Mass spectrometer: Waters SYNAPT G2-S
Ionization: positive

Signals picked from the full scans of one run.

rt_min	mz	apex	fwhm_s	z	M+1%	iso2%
9.26	721.450	5.4e2	9	-	-	-
9.26	519.180	5.3e2	11	-	-	-
9.26	533.344	5.1e2	7	-	-	-
9.26	677.422	4.8e2	10	-	-	-
9.27	628.498	7.0e3	3	1	35	-
9.27	858.615	3.6e3	6	1	43	-
9.27	656.494	2.9e3	7	1	46	-
9.27	612.468	2.2e3	8	1	45	-
9.27	902.642	1.5e3	6	1	50	-
9.27	283.263	1.4e3	7	-	-	-
9.27	529.371	1.4e3	4	-	-	-
9.27	568.443	1.2e3	7	-	-	-
9.27	589.371	1.0e3	4	1	22	-
9.27	545.344	6.3e2	6	-	-	-
9.27	835.516	5.6e2	6	-	-	-
9.27	485.345	5.1e2	8	-	-	-
9.27	442.301	4.1e2	31	-	-	-
9.29	584.473	8.3e3	4	1	31	-
9.29	770.561	7.3e3	6	1	50	17
9.29	814.587	5.7e3	8	1	42	14
9.29	794.635	1.3e3	11	-	-	-
9.29	859.612	1.2e3	8	-	-	-
9.29	355.132	1.1e3	8	-	-	-
9.29	483.178	1.0e3	6	-	-	-
9.29	791.494	8.8e2	8	1	44	-
9.29	633.396	8.6e2	6	1	46	-
9.29	573.398	8.3e2	6	1	56	-
9.29	551.415	7.8e2	7	-	-	-
9.29	903.641	7.7e2	6	-	-	-
9.29	445.223	7.4e2	5	-	-	-
9.29	815.566	7.2e2	18	-	-	-
9.29	467.205	6.3e2	5	-	-	-
9.29	266.173	6.3e2	10	-	-	-
9.29	578.430	5.9e2	11	-	-	-
9.29	524.417	5.5e2	6	-	-	-
9.29	733.521	4.6e2	16	-	-	-
9.29	325.212	4.6e2	13	-	-	-
9.29	753.535	4.2e2	9	1	72	-
9.31	726.535	9.7e3	7	1	45	13
9.31	540.446	7.5e3	6	1	28	-
